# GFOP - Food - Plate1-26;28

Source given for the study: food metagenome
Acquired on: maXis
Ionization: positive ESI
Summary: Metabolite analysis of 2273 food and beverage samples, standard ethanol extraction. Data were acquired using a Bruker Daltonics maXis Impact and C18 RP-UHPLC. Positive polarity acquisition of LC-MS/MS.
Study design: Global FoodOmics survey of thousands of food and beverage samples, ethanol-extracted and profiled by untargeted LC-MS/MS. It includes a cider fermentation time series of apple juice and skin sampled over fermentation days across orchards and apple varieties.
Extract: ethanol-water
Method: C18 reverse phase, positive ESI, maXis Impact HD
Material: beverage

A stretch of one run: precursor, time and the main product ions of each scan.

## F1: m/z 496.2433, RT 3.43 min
- Very strong [over 70%]: 496.2434
- Strong [30 to 70%]: 425.1696
- Medium [10 to 30%]: 112.1112 / 426.1766 / 136.0770 / 323.0902 / 129.1394 / 479.2185 / 494.2282 / 408.1450 / 407.1623
- Weak [up to 10%]: 423.1604 / 249.1605 / 380.1547

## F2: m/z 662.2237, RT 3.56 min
- Very strong [over 70%]: 161.0593 / 193.0856
- Medium [10 to 30%]: 386.1029 / 238.0718 / 434.1224 / 208.0607 / 622.0272 / 452.1319 / 274.0916 / 256.0825 / 162.0627 / 133.0638 / 194.0895 / 416.1141

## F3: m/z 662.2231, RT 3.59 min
- Very strong [over 70%]: 161.0593 / 193.0859
- Strong [30 to 70%]: 622.0277 / 386.1026
- Medium [10 to 30%]: 208.0596 / 238.0730 / 274.0909 / 256.0789 / 452.1347 / 434.1288 / 416.1171 / 194.0895
- Weak [up to 10%]: 133.0638 / 162.0624

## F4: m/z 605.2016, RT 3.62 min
- Very strong [over 70%]: 161.0596 / 193.0862
- Medium [10 to 30%]: 377.1018 / 329.0802 / 395.1125 / 194.0891 / 162.0623 / 133.0646
- Weak [up to 10%]: 569.1813 / 208.0603 / 521.1589 / 256.0802 / 359.0909 / 587.1944

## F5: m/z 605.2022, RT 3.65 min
- Very strong [over 70%]: 161.0589 / 193.0852
- Medium [10 to 30%]: 329.0773 / 208.0578 / 377.0992 / 133.0621 / 162.0632 / 238.0734
- Weak [up to 10%]: 359.0939 / 569.1851 / 395.1083 / 139.0390 / 194.0907 / 445.1882

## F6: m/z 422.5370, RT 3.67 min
- Very strong [over 70%]: 167.0687 / 149.0122
- Strong [30 to 70%]: 131.0010 / 167.0238
- Medium [10 to 30%]: 183.1471 / 168.0746 / 169.1355

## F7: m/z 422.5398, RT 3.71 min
- Very strong [over 70%]: 149.0111 / 131.0019
- Strong [30 to 70%]: 167.0235 / 98.9782
- Medium [10 to 30%]: 132.0115 / 120.0790

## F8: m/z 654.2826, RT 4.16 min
- Very strong [over 70%]: 337.1051
- Medium [10 to 30%]: 338.1085 / 525.1153
- Weak [up to 10%]: 622.0260 / 363.0569 / 151.0385 / 654.2870 / 279.0363 / 97.0286 / 127.0424

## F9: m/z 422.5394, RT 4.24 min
- Very strong [over 70%]: 130.9994
- Strong [30 to 70%]: 149.0120
- Medium [10 to 30%]: 167.0220 / 290.9279 / 98.9747 / 158.9965 / 151.0117 / 393.9629

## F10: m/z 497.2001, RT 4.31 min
- Very strong [over 70%]: 177.0539
- Strong [30 to 70%]: 145.0269
- Medium [10 to 30%]: 234.1113
- Weak [up to 10%]: 248.1277 / 178.0544 / 325.1002 / 497.2008 / 351.0830 / 322.2113 / 149.0128 / 167.0203 / 293.0768 / 149.0562

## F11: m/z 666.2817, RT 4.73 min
- Very strong [over 70%]: 622.0295
- Medium [10 to 30%]: 623.0325 / 525.1145
- Weak [up to 10%]: 157.0498 / 567.1228 / 234.1133 / 97.0294 / 494.2253 / 435.3244 / 539.9999 / 363.0566 / 624.0299 / 321.0460

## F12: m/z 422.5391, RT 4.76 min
- Very strong [over 70%]: 149.0107
- Strong [30 to 70%]: 130.9993 / 167.0223
- Medium [10 to 30%]: 413.9768 / 331.9532 / 415.9720 / 297.9886
- Weak [up to 10%]: 119.0034

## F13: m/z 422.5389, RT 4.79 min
- Very strong [over 70%]: 149.0111 / 131.0007
- Strong [30 to 70%]: 167.0208
- Medium [10 to 30%]: 331.9503 / 98.9758 / 150.0126 / 58.9627 / 132.0094 / 112.9885
- Weak [up to 10%]: 277.0704 / 415.9696 / 339.0028 / 134.9937

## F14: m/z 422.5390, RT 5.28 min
- Very strong [over 70%]: 130.9999 / 149.0116
- Strong [30 to 70%]: 167.0225
- Medium [10 to 30%]: 98.9745 / 112.9916 / 169.0221 / 204.9757

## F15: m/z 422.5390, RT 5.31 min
- Very strong [over 70%]: 149.0117 / 131.0028
- Strong [30 to 70%]: 167.0234
- Medium [10 to 30%]: 393.9692 / 413.9775 / 180.9882 / 352.9488 / 151.0087 / 395.9790

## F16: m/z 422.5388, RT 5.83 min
- Very strong [over 70%]: 149.0118
- Strong [30 to 70%]: 131.0008
- Medium [10 to 30%]: 167.0229 / 119.0003 / 134.9951
- Weak [up to 10%]: 413.9755

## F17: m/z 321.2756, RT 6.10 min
- Very strong [over 70%]: 209.1505
- Medium [10 to 30%]: 210.1547 / 321.2760
- Weak [up to 10%]: 139.0714 / 127.0696

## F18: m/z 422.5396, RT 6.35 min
- Very strong [over 70%]: 149.0116 / 131.0022
- Strong [30 to 70%]: 167.0243
- Medium [10 to 30%]: 112.9919 / 393.9722 / 132.0039 / 98.9750 / 247.9334 / 150.0136

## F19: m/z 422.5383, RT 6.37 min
- Very strong [over 70%]: 131.0015 / 149.0102
- Strong [30 to 70%]: 167.0220 / 377.0172
- Medium [10 to 30%]: 289.9440 / 287.9497 / 98.9766 / 393.9699 / 265.9521

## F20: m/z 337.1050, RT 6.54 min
- Very strong [over 70%]: 337.1025
- Medium [10 to 30%]: 131.0006
- Weak [up to 10%]: 167.0258 / 151.0095 / 149.0097 / 169.0187

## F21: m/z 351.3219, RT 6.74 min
- Very strong [over 70%]: 127.0724
- Strong [30 to 70%]: 239.1980
- Medium [10 to 30%]: 351.3246 / 128.0728 / 149.0127
- Weak [up to 10%]: 170.9981

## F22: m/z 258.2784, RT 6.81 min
- Very strong [over 70%]: 149.0116 / 258.2801 / 131.0016
- Strong [30 to 70%]: 167.0232
- Medium [10 to 30%]: 240.2676
- Weak [up to 10%]: 184.9885 / 118.9985 / 112.9925 / 223.0569 / 134.9971

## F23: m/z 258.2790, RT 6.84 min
- Very strong [over 70%]: 258.2794 / 131.0006 / 149.0113
- Strong [30 to 70%]: 167.0223 / 240.2694
- Weak [up to 10%]: 184.9909 / 223.0493 / 241.2753 / 166.9785 / 112.9871

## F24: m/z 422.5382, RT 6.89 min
- Very strong [over 70%]: 149.0121 / 131.0005
- Strong [30 to 70%]: 167.0223
- Medium [10 to 30%]: 112.9909 / 331.9561 / 237.0261 / 393.9665

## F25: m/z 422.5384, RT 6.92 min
- Very strong [over 70%]: 149.0121
- Strong [30 to 70%]: 131.0002 / 167.0235
- Medium [10 to 30%]: 112.9922 / 351.9557 / 332.9373 / 82.9812
- Weak [up to 10%]: 312.9518

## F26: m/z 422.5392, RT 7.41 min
- Very strong [over 70%]: 131.0019 / 149.0115
- Strong [30 to 70%]: 167.0224
- Medium [10 to 30%]: 100.9915 / 331.9593 / 393.9704 / 119.0023 / 180.9894 / 415.9578 / 134.9956

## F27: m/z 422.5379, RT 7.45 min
- Very strong [over 70%]: 131.0018 / 149.0092
- Strong [30 to 70%]: 167.0228
- Medium [10 to 30%]: 377.0177 / 393.9716

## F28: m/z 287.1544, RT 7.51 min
- Very strong [over 70%]: 180.0809
- Strong [30 to 70%]: 181.0849
- Weak [up to 10%]: 131.0020 / 149.0121 / 195.0921 / 268.2979 / 168.0803 / 287.1567

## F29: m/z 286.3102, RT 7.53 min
- Very strong [over 70%]: 180.0800
- Medium [10 to 30%]: 181.0868 / 286.3109
- Weak [up to 10%]: 268.2989 / 149.0124 / 271.1190

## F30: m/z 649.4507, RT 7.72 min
- Very strong [over 70%]: 649.4490
- Medium [10 to 30%]: 337.1035
- Weak [up to 10%]: 338.1106

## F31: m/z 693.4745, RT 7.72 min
- Very strong [over 70%]: 693.4736

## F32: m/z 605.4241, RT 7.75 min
- Very strong [over 70%]: 605.4241
- Weak [up to 10%]: 365.1105

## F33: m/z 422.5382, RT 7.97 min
- Very strong [over 70%]: 131.0015 / 149.0123
- Strong [30 to 70%]: 167.0252 / 365.1029 / 158.9953

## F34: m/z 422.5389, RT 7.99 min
- Very strong [over 70%]: 149.0112 / 131.0011
- Strong [30 to 70%]: 365.1015 / 167.0204
- Medium [10 to 30%]: 180.9914 / 393.9633 / 415.9708 / 58.9628 / 327.9900 / 112.9902

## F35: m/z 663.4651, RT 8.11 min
- Very strong [over 70%]: 663.4678
- Medium [10 to 30%]: 622.0236
- Weak [up to 10%]: 133.0846

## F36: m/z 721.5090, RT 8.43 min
- Very strong [over 70%]: 721.5087
- Weak [up to 10%]: 337.1046

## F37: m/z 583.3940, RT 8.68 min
- Very strong [over 70%]: 583.3963
- Weak [up to 10%]: 331.2041 / 365.0969 / 580.3621

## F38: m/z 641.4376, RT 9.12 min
- Very strong [over 70%]: 641.4360
- Weak [up to 10%]: 389.2476

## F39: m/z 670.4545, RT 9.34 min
- Very strong [over 70%]: 670.4515
- Medium [10 to 30%]: 622.0302
- Weak [up to 10%]: 337.0992 / 447.2931 / 505.3364

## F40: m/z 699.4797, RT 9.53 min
- Very strong [over 70%]: 699.4738
- Weak [up to 10%]: 505.3639 / 389.2437

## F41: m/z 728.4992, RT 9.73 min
- Very strong [over 70%]: 728.4976
- Medium [10 to 30%]: 365.1071
- Weak [up to 10%]: 337.1038 / 447.2932 / 366.1075 / 389.2452

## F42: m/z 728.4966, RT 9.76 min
- Very strong [over 70%]: 728.4957 / 337.1046
- Medium [10 to 30%]: 338.1076 / 365.1024
- Weak [up to 10%]: 413.2715 / 203.0537

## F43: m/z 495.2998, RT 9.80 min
- Very strong [over 70%]: 495.3006
- Weak [up to 10%]: 354.8161

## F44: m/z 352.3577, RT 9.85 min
- Very strong [over 70%]: 352.3585
- Medium [10 to 30%]: 100.0762 / 83.0731
- Weak [up to 10%]: 310.3457

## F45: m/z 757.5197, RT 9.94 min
- Very strong [over 70%]: 757.5178
- Weak [up to 10%]: 365.1082 / 337.1035 / 184.0731

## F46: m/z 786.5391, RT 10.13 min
- Very strong [over 70%]: 786.5347
- Medium [10 to 30%]: 184.0724
- Weak [up to 10%]: 365.1377 / 447.3004 / 505.3431

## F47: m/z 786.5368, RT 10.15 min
- Very strong [over 70%]: 786.5392
- Medium [10 to 30%]: 184.0721
- Weak [up to 10%]: 365.1105 / 366.1005 / 284.8112 / 203.0499

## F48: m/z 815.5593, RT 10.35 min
- Very strong [over 70%]: 815.5614
- Weak [up to 10%]: 365.1032 / 337.1029 / 184.0717 / 203.0459

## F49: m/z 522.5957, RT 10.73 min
- Very strong [over 70%]: 522.5977
- Medium [10 to 30%]: 190.9031
- Weak [up to 10%]: 270.3183

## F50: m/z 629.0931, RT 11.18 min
- Very strong [over 70%]: 629.0929
- Medium [10 to 30%]: 365.1088
- Weak [up to 10%]: 447.2937 / 626.9130

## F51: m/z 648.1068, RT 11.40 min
- Very strong [over 70%]: 648.1079 / 337.1028
- Medium [10 to 30%]: 338.1105
- Weak [up to 10%]: 365.1116 / 447.2876

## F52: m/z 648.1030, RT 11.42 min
- Very strong [over 70%]: 648.1045
- Strong [30 to 70%]: 337.1034
- Weak [up to 10%]: 365.1045 / 203.0509 / 621.4214 / 447.2892 / 338.1142 / 632.4329

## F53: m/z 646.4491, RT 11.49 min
- Very strong [over 70%]: 337.1042
- Strong [30 to 70%]: 365.1021
- Medium [10 to 30%]: 417.2441 / 87.0468 / 632.4246 / 203.0536 / 632.0842 / 632.7598 / 591.3767 / 135.0035 / 533.3239 / 233.1749 / 158.9612

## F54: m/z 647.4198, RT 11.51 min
- Very strong [over 70%]: 647.4187
- Strong [30 to 70%]: 337.1016
- Medium [10 to 30%]: 365.1056
- Weak [up to 10%]: 203.0497 / 338.1090 / 438.2891 / 447.2923 / 632.0777 / 467.8164 / 481.3142

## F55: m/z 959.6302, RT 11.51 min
- Very strong [over 70%]: 959.6378
- Weak [up to 10%]: 957.6542 / 649.4105 / 365.1093 / 707.4562 / 591.3687 / 823.5433 / 258.1622 / 957.1541 / 475.2797 / 200.1188 / 337.1047

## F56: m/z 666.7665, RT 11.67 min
- Very strong [over 70%]: 666.7725
- Medium [10 to 30%]: 365.0999
- Weak [up to 10%]: 438.7926 / 417.2451 / 475.2953 / 651.7737 / 423.2664 / 481.8039 / 652.0987 / 533.3231 / 135.0110 / 394.2312

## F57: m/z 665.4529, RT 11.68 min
- Very strong [over 70%]: 651.4238 / 365.1047 / 203.0533
- Strong [30 to 70%]: 663.4527 / 591.3647 / 534.3434 / 481.8030 / 158.9591 / 651.7723 / 417.2353 / 652.1036

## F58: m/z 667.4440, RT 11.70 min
- Very strong [over 70%]: 667.4482
- Medium [10 to 30%]: 365.1057
- Weak [up to 10%]: 651.4369 / 452.2848 / 651.7756 / 475.2916 / 417.2495 / 505.3251 / 394.2427 / 481.3136 / 380.2408 / 366.1102 / 158.9648 / 409.2628

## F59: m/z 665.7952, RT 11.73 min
- Very strong [over 70%]: 365.1074 / 651.4316 / 158.9641
- Strong [30 to 70%]: 651.7674 / 475.2911 / 447.2997 / 389.2581 / 380.2439 / 423.2664 / 531.3209 / 438.2883 / 467.3081 / 311.2886

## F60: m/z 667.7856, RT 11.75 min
- Very strong [over 70%]: 667.7855
- Medium [10 to 30%]: 365.1077
- Weak [up to 10%]: 203.0490 / 651.4287 / 452.2919 / 447.3039 / 337.1015 / 417.2458 / 652.7673 / 621.4105 / 496.3310

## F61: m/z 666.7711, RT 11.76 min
- Very strong [over 70%]: 666.7693
- Medium [10 to 30%]: 365.1055 / 651.7664
- Weak [up to 10%]: 568.3701 / 496.3480 / 467.8152

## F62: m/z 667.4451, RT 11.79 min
- Very strong [over 70%]: 667.4487
- Medium [10 to 30%]: 365.1071 / 496.2678
- Weak [up to 10%]: 495.2637 / 552.3279 / 608.3953 / 203.0561 / 366.1073 / 409.2616

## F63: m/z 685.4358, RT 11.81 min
- Very strong [over 70%]: 685.4353

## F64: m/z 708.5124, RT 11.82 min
- Very strong [over 70%]: 551.3270 / 663.4539 / 607.3903 / 495.2680
- Strong [30 to 70%]: 608.3953 / 552.3354 / 664.4547
- Medium [10 to 30%]: 496.2693 / 665.4666 / 609.4000 / 203.0519 / 439.2070
- Weak [up to 10%]: 365.1347 / 365.1073

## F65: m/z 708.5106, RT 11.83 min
- Very strong [over 70%]: 551.3260 / 607.3907 / 495.2656 / 663.4519
- Strong [30 to 70%]: 552.3292 / 608.3929 / 664.4552
- Medium [10 to 30%]: 496.2694 / 365.1092 / 439.2004 / 203.0506 / 553.3344
- Weak [up to 10%]: 552.2710 / 705.7964

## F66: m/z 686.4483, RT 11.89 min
- Very strong [over 70%]: 686.4467
- Weak [up to 10%]: 417.2497 / 423.2640 / 671.4598 / 452.2900 / 591.3707 / 394.2410 / 684.4349 / 132.9874 / 337.1060 / 200.1217 / 649.4136 / 539.8472

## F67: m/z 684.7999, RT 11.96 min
- Very strong [over 70%]: 670.7678 / 671.1138 / 568.3638
- Strong [30 to 70%]: 481.3105 / 452.2899 / 365.1038 / 157.1225 / 417.2491 / 539.3525 / 591.3736

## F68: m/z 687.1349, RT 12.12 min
- Very strong [over 70%]: 687.1354
- Medium [10 to 30%]: 685.4412
- Weak [up to 10%]: 365.1026 / 447.2927

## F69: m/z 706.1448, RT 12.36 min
- Very strong [over 70%]: 706.1459
- Medium [10 to 30%]: 365.1297
- Weak [up to 10%]: 134.9977 / 337.1090 / 226.9503 / 366.1489 / 366.1147

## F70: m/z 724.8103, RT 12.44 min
- Very strong [over 70%]: 724.8114
- Medium [10 to 30%]: 452.2861
- Weak [up to 10%]: 365.1037 / 686.4299 / 709.8154 / 475.2910 / 481.3110 / 417.2419 / 685.4329

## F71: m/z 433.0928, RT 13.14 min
- Very strong [over 70%]: 365.1055
- Strong [30 to 70%]: 203.0533 / 158.9643
- Medium [10 to 30%]: 90.9770 / 184.8891 / 366.1115 / 226.9491 / 185.0425
- Weak [up to 10%]: 252.8743 / 202.8988

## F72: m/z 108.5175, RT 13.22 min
- Very strong [over 70%]: 97.0080
- Strong [30 to 70%]: 106.0145 / 57.9382 / 101.9465
- Medium [10 to 30%]: 99.9471 / 88.0044 / 90.9476 / 87.0053

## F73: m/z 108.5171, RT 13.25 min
- Very strong [over 70%]: 99.9478
- Strong [30 to 70%]: 72.9372 / 97.0090 / 90.9479 / 87.0057 / 101.9493
- Medium [10 to 30%]: 106.0163 / 88.0034 / 57.9354

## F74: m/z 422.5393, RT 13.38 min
- Very strong [over 70%]: 131.0022 / 149.0123
- Strong [30 to 70%]: 167.0244
- Medium [10 to 30%]: 98.9774 / 112.9908 / 226.8909 / 119.0004 / 331.9518 / 307.9901

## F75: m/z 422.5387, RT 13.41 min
- Very strong [over 70%]: 131.0018 / 149.0103
- Strong [30 to 70%]: 167.0232
- Medium [10 to 30%]: 278.9311 / 98.9751 / 377.0172 / 413.9755 / 119.0012 / 248.9066

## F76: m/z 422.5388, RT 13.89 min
- Very strong [over 70%]: 149.0119 / 131.0000
- Strong [30 to 70%]: 167.0221
- Medium [10 to 30%]: 413.9792

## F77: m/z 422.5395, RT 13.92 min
- Very strong [over 70%]: 131.0013 / 149.0142
- Medium [10 to 30%]: 167.0162 / 98.9741
